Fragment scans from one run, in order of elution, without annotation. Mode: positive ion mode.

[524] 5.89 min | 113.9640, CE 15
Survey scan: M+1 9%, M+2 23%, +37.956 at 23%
# tall, >50%
72.092
# medium, 15-50%
54.075; 65.966; 67.940; 67.965; 81.891; 97.054

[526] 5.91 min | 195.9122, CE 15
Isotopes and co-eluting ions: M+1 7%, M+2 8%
# tall, >50%
81.960; 113.963; 151.057; 167.074; 192.823
# medium, 15-50%
56.897; 69.997; 70.958; 72.938; 144.080; 156.975; 165.091; 169.068

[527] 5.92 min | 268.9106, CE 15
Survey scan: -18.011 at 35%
# tall, >50%
140.874; 163.121; 168.868; 174.904; 177.898; 186.921; 210.865; 241.106; 261.061
# medium, 15-50%
58.960; 139.863; 148.921; 150.102; 155.860; 179.061; 187.971; 205.085; 211.879; 226.084; 229.075; 236.861; 252.224

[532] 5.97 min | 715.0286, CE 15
# tall, >50%
338.276; 577.524; 595.814; 623.819; 649.898; 671.857; 681.342; 696.198; 709.202
# medium, 15-50%
170.066; 279.155; 287.133; 322.388; 365.171; 602.324; 603.263; 604.278; 620.803; 639.571; 665.081; 667.134; 673.384

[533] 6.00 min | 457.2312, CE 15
# tall, >50%
87.043; 133.088; 142.077; 322.830
# medium, 15-50%
89.059; 96.898; 119.045; 140.965; 161.978; 180.938; 184.121; 225.164; 234.142; 273.167; 294.132; 379.797; 391.104; 392.933; 408.486; 416.020; 426.728; 457.228

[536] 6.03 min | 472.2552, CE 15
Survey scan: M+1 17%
# tall, >50%
472.256
# short, <15%
110.882; 113.919; 124.010; 160.187; 184.127; 185.976; 202.076; 270.972; 273.082; 282.000; 300.305; 310.062; 322.659; 333.942; 388.724; 390.774; 397.706; 441.866; 445.269; 450.228; 459.185

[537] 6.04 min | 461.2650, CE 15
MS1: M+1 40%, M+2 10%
# tall, >50%
337.255
# medium, 15-50%
79.930; 142.078; 159.117; 169.104; 185.094; 198.135; 210.179; 213.162; 225.169; 229.055; 231.085; 261.161; 267.212; 267.852; 319.236; 346.312; 348.108; 357.847; 413.259; 414.004; 414.110

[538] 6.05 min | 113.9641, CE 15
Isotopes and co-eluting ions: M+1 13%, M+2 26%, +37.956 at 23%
# tall, >50%
62.289

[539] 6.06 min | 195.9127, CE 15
# tall, >50%
72.939; 88.889; 107.048; 135.080
# medium, 15-50%
72.933; 85.945; 90.992; 91.966; 121.029; 134.920; 151.149; 173.079

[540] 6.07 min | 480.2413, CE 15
# tall, >50%
126.022; 480.245
# medium, 15-50%
79.056; 120.013; 155.086; 225.169; 237.251; 249.062; 251.173; 270.101; 287.199; 345.288; 346.935; 358.780; 364.072; 379.749; 381.724; 384.749; 439.329; 446.335; 450.746; 463.248

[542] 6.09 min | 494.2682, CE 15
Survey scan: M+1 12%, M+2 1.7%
# tall, >50%
494.269
# short, <15%
470.001

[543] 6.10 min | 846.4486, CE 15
# tall, >50%
816.090; 840.113; 840.784; 841.102
# medium, 15-50%
136.075; 184.073; 209.092; 225.012; 433.787; 508.376; 654.368; 655.272; 679.296; 731.926; 777.431; 797.729; 802.599; 821.764; 825.396; 840.450; 840.951; 841.446

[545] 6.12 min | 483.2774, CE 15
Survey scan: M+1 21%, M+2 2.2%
# tall, >50%
67.013; 89.060; 143.085; 153.915; 239.067; 339.223; 347.739; 352.867; 358.142; 360.775; 363.761; 366.708; 403.334; 419.450; 454.358
# medium, 15-50%
117.090; 135.120; 216.116; 332.980; 350.826; 422.131; 458.173

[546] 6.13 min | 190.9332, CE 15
# tall, >50%
107.051; 113.962; 132.905; 135.050; 158.083; 162.104; 176.066
# medium, 15-50%
145.072; 149.906; 165.070; 179.083

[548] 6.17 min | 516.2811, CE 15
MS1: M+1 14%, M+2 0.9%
# tall, >50%
516.281

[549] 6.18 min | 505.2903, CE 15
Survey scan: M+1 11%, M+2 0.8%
# tall, >50%
90.063; 144.078; 188.178; 206.131; 306.101; 347.144; 455.442; 464.340; 503.203
# medium, 15-50%
89.060; 94.120; 122.954; 185.165; 325.654; 329.838; 331.125; 335.771; 341.154; 342.159; 387.875; 431.018; 461.787

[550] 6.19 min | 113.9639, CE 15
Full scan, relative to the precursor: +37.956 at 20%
# tall, >50%
72.939

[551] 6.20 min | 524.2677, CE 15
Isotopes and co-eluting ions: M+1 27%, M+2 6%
# tall, >50%
524.272
# medium, 15-50%
70.065; 155.010; 238.072; 256.830; 341.301; 341.311; 354.301; 387.123; 479.258; 495.270; 508.277; 517.211
# short, <15%
60.046; 135.077; 195.083; 236.176; 319.196; 342.315; 385.734; 389.104; 494.757

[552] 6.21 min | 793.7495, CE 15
# tall, >50%
84.082; 86.098; 110.073; 129.100; 184.072; 184.080; 199.177; 279.125; 420.225; 471.715; 483.062; 521.878; 557.528; 557.816; 581.248; 593.083; 678.930; 704.335; 709.886; 742.974; 776.335
# medium, 15-50%
613.494

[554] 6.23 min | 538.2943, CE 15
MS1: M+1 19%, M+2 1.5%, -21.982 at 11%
# tall, >50%
538.295
# short, <15%
97.038; 501.320

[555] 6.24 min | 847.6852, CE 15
# tall, >50%
86.097; 120.081; 136.078; 697.520; 725.860; 731.647; 740.524; 776.087; 780.622; 802.460; 808.815; 820.054; 838.868; 842.747
# medium, 15-50%
110.072; 136.073; 593.503; 739.936; 776.810; 780.397; 782.094; 833.092

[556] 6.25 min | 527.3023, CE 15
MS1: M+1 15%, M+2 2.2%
# tall, >50%
65.018; 341.309
# medium, 15-50%
126.020; 151.006; 155.011; 175.113; 195.035; 256.796; 275.142; 292.905; 337.262; 342.159; 344.186; 362.725; 368.313; 379.741; 395.189; 409.776; 425.909; 427.231; 427.879; 507.280

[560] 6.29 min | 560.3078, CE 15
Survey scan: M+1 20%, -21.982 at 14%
# tall, >50%
560.308
# short, <15%
51.914; 52.062; 59.022; 60.920; 61.049; 63.000; 63.010; 70.009; 70.052; 83.013; 104.848; 124.120; 140.941; 186.928; 204.837; 228.202; 282.820; 313.714; 317.303; 347.093; 401.194

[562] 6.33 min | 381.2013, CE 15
# tall, >50%
118.920; 189.133; 217.053; 273.155; 306.086
# medium, 15-50%
171.147; 175.016; 186.010; 202.033; 202.819; 217.102; 219.034; 235.039; 235.136; 261.073; 289.141; 291.086; 298.773; 303.060; 307.137; 312.080; 345.209

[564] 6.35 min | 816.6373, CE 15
# tall, >50%
184.074
# medium, 15-50%
112.092; 136.076; 437.216; 473.729; 658.360; 674.320; 757.842; 771.319; 809.078
# short, <15%
120.080; 168.187; 290.891; 331.220; 341.302; 359.183; 385.202; 496.274; 649.048; 667.878; 699.223; 716.253

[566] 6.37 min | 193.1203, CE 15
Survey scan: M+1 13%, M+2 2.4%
# tall, >50%
62.946; 80.996; 88.966
# medium, 15-50%
50.017; 52.032; 52.968; 54.020; 54.946; 71.918; 74.957; 78.891; 88.877; 92.985; 113.966; 116.957; 119.017; 119.855; 121.997; 123.158; 146.121; 167.126; 182.879

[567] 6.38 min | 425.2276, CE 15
# tall, >50%
72.909
# medium, 15-50%
425.222; 425.233
# short, <15%
102.991; 115.869; 129.069; 164.204; 184.075; 185.074; 193.103; 198.128; 198.972; 230.072; 243.016; 248.811; 313.087; 329.810; 343.199; 367.068; 381.260; 399.020; 403.118

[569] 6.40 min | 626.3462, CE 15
# tall, >50%
626.348
# medium, 15-50%
167.908; 195.238
# short, <15%
102.065; 119.084; 153.105; 172.119; 195.088; 195.980; 297.903; 341.307; 342.191; 380.126; 464.674; 482.665; 527.696; 542.820; 546.216; 546.339; 550.291; 587.249; 588.222

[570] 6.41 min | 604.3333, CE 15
# tall, >50%
202.856; 238.118; 389.043; 403.711; 604.341
# medium, 15-50%
70.057; 149.104; 178.105; 185.078; 211.917; 299.139; 311.022; 379.995; 427.248; 475.202; 496.118; 518.101; 537.286; 543.146; 565.171; 565.300; 574.781

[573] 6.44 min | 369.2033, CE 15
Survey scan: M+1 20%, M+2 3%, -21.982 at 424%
# tall, >50%
108.079; 170.109; 180.094; 195.113; 195.118; 198.137; 213.163; 227.180; 245.790; 325.103; 369.198
# medium, 15-50%
123.999; 136.990; 169.101; 197.042; 203.084; 263.167; 288.986; 289.072; 329.171; 333.068; 354.218

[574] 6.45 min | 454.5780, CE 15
# tall, >50%
275.162
# medium, 15-50%
160.830; 162.948; 203.052; 215.020; 296.009; 302.011; 342.757; 400.284; 413.264
# short, <15%
85.084; 89.059; 134.097; 143.085; 170.002; 186.100; 266.199; 276.159; 282.288; 321.167; 390.282; 395.254

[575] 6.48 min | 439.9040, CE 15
# tall, >50%
95.087; 119.086; 131.095; 141.074; 169.096; 209.136; 254.206; 264.980; 327.208; 391.284
# medium, 15-50%
91.055; 109.983; 190.034; 196.136; 198.901; 205.100; 212.848; 215.178; 291.942; 353.104; 395.169; 424.319

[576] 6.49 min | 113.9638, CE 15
# tall, >50%
87.665
# medium, 15-50%
53.868

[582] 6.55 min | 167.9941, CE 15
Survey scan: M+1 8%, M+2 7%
# tall, >50%
128.059; 128.065; 152.061; 153.071; 155.083
# medium, 15-50%
66.046; 92.051; 103.054; 108.886; 112.956; 124.022; 125.040; 126.046; 127.057; 129.068; 129.073; 135.017; 149.023; 151.054; 153.061; 156.085; 165.073

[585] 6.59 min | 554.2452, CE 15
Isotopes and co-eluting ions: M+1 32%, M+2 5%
# tall, >50%
518.225; 554.244
# medium, 15-50%
500.214; 519.227; 536.237
# short, <15%
446.167; 488.217; 489.210; 500.241; 501.217; 502.211; 506.228; 520.216; 520.234; 537.232; 537.244

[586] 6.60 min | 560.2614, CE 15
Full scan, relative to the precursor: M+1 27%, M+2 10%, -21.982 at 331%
# tall, >50%
560.261
# short, <15%
518.222; 518.232; 519.229; 542.256; 543.255

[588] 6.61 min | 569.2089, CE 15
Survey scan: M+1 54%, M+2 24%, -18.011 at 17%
# tall, >50%
492.150; 534.194; 536.179; 536.195; 551.195; 552.204; 554.208
# medium, 15-50%
290.010; 290.016; 356.061; 474.136; 493.149; 500.150; 515.193; 516.190; 518.162; 533.190; 534.207; 550.197; 551.208; 553.209; 569.202

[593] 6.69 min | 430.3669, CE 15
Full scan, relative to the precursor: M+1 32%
# tall, >50%
430.366
# medium, 15-50%
159.102; 249.143; 354.176; 373.044; 413.283; 425.294
# short, <15%
125.001; 149.095; 171.119; 237.164; 239.181; 264.158; 265.074; 281.186; 299.791; 313.679; 332.747; 334.414; 337.242; 384.330; 412.357

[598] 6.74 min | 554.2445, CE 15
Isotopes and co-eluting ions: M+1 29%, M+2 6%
# tall, >50%
554.243
# medium, 15-50%
210.829; 513.315; 514.325; 516.206; 518.220; 536.235
# short, <15%
161.096; 355.186; 379.185; 389.090; 398.228; 398.925; 500.208; 517.212; 519.228; 520.205; 536.206; 537.242; 540.236; 544.231; 552.187

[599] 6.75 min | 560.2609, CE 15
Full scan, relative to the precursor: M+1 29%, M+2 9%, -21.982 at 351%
# tall, >50%
560.259
# short, <15%
105.849; 250.163; 354.261; 392.888; 394.299; 399.233; 400.235; 449.220; 492.413; 496.879; 499.512; 515.969; 516.212; 517.245; 518.220; 519.219; 523.331; 532.191; 534.193; 542.251; 543.167

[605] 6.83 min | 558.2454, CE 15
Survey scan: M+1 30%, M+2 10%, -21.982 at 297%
# tall, >50%
558.245
# short, <15%
76.040; 171.082; 184.073; 197.099; 233.075; 324.961; 353.189; 374.158; 406.099; 472.257; 487.146; 508.747; 518.225; 518.243; 521.239; 522.268; 525.585; 540.231; 542.249; 543.205; 552.303

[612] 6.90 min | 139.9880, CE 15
# tall, >50%
128.061
# medium, 15-50%
115.054; 115.059; 124.089

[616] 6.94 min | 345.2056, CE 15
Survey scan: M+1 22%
# tall, >50%
129.071; 133.096; 143.087; 173.094; 216.836; 229.154; 237.123; 254.170; 264.138
# medium, 15-50%
79.055; 82.060; 84.079; 93.986; 121.103; 168.826; 182.826; 186.777; 211.148; 295.237; 308.176; 328.200; 345.201

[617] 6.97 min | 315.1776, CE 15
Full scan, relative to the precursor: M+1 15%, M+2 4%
# tall, >50%
93.071; 137.046; 155.085; 157.087; 169.097; 199.150; 211.146; 227.116; 231.118; 239.187; 297.221
# medium, 15-50%
79.055; 91.055; 129.073; 135.117; 139.839; 171.120; 183.118; 197.132; 223.148; 239.181; 315.176

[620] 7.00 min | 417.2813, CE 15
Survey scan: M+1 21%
# tall, >50%
417.281
# short, <15%
63.079; 76.900; 77.891; 88.050; 90.993; 115.054; 155.832; 244.226; 258.996; 313.291; 339.297; 341.828; 399.267; 404.209

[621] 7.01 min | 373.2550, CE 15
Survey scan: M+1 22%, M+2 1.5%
# tall, >50%
373.255
# short, <15%
84.083; 99.045; 105.073; 141.061; 143.086; 161.834; 173.098; 174.065; 175.008; 177.039; 177.051; 179.931; 197.086; 206.037; 231.060; 242.161; 255.079; 302.083; 324.166; 355.243; 358.194

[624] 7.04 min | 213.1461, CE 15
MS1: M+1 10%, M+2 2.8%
# tall, >50%
128.062; 129.068; 133.062; 141.071; 176.024
# medium, 15-50%
77.036; 96.960; 100.928; 105.071; 118.921; 130.960; 145.068; 146.018; 152.064; 157.065; 196.139; 204.081

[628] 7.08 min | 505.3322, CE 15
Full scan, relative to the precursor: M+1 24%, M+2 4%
# tall, >50%
505.333
# short, <15%
134.107; 469.145; 487.327

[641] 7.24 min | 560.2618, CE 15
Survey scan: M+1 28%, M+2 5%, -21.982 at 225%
# tall, >50%
560.262
# short, <15%
518.229; 542.251; 543.255; 554.242

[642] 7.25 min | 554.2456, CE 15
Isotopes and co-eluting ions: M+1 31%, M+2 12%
# tall, >50%
554.245
# medium, 15-50%
500.212; 501.217; 518.225; 536.237
# short, <15%
246.011; 248.024; 401.882; 446.160; 482.204; 502.209; 512.301; 512.317; 513.317; 514.315; 514.327; 518.199; 519.229; 520.223; 536.209; 537.237; 538.245

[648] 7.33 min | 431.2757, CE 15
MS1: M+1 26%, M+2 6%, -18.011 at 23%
# tall, >50%
431.276
# medium, 15-50%
95.086; 145.065; 161.129; 167.993; 173.133; 184.070; 187.148; 195.030; 215.149; 224.141; 232.036; 234.138; 245.155; 256.110; 269.164; 289.221; 291.042; 291.208; 343.183; 392.990; 421.158

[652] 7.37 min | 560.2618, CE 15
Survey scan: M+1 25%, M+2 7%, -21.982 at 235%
# tall, >50%
560.262
# short, <15%
518.222; 542.249; 543.253

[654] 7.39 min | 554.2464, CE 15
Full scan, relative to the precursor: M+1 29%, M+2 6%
# tall, >50%
554.245
# medium, 15-50%
500.213; 518.225; 536.236
# short, <15%
155.011; 248.027; 275.129; 392.126; 426.130; 429.236; 429.244; 501.215; 502.206; 503.220; 512.305; 519.202; 519.228; 520.223; 537.238; 538.234

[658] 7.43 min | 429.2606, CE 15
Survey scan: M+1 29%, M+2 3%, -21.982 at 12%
# tall, >50%
65.922
# medium, 15-50%
119.087; 130.026; 145.101; 149.131; 161.135; 283.245; 413.247; 429.261
# short, <15%
95.087; 131.084; 186.053; 223.024; 264.136; 272.210; 275.130; 307.864; 333.040; 340.206; 349.059; 391.155; 413.359

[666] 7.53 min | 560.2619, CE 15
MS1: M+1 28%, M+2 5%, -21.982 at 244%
# tall, >50%
560.262
# short, <15%
184.074; 185.075; 362.778; 500.211; 501.221; 519.230; 542.251; 543.251; 544.260; 554.207

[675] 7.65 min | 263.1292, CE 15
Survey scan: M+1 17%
# tall, >50%
263.129
# medium, 15-50%
247.099; 248.105
# short, <15%
98.976; 106.065; 121.103; 131.057; 131.063; 132.070; 133.067; 145.058; 149.095; 192.069; 194.111; 207.078; 218.098; 220.085; 225.159; 231.121; 247.182; 247.299; 261.116

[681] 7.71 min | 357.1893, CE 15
# tall, >50%
357.188
# short, <15%
165.072

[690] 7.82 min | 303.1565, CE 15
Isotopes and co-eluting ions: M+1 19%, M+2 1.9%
# tall, >50%
118.920; 133.100; 187.131
# medium, 15-50%
107.088; 113.868; 130.078; 130.898; 139.006; 148.075; 152.064; 153.070; 159.116; 189.162; 198.066; 239.185; 245.064; 247.083; 247.221; 248.111; 251.177; 273.124; 288.196

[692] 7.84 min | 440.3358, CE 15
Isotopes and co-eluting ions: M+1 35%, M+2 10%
# tall, >50%
440.337
# medium, 15-50%
100.108; 107.087; 145.103; 147.078; 155.031; 184.071; 187.146; 224.079; 252.082; 289.914; 315.219; 379.807; 383.256; 388.672; 414.375
# short, <15%
85.030; 147.083; 148.007; 182.996; 237.770; 425.818

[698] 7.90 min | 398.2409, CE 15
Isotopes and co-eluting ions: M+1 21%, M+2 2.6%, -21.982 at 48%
# tall, >50%
398.241

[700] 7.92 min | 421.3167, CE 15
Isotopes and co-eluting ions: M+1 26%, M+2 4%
# tall, >50%
376.259
# medium, 15-50%
377.264
# short, <15%
209.128; 275.175; 292.200; 302.186; 378.268

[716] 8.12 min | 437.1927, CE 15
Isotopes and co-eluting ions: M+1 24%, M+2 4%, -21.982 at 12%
# tall, >50%
437.192
# short, <15%
62.891; 79.054; 103.057; 111.079; 115.118; 135.121; 161.090; 187.150; 194.855; 209.866; 215.002; 226.778; 265.959; 303.118; 329.913; 352.308; 365.240; 380.918; 397.159; 412.365; 434.436

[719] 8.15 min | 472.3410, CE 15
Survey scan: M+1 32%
# tall, >50%
184.074; 251.049
# medium, 15-50%
81.072; 119.087; 131.088; 145.095; 162.137; 170.110; 172.955; 184.101; 185.133; 219.137; 224.043; 241.198; 243.186; 285.174; 320.137; 351.270; 390.993; 418.200; 429.338; 472.343

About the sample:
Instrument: Waters SYNAPT G2-S
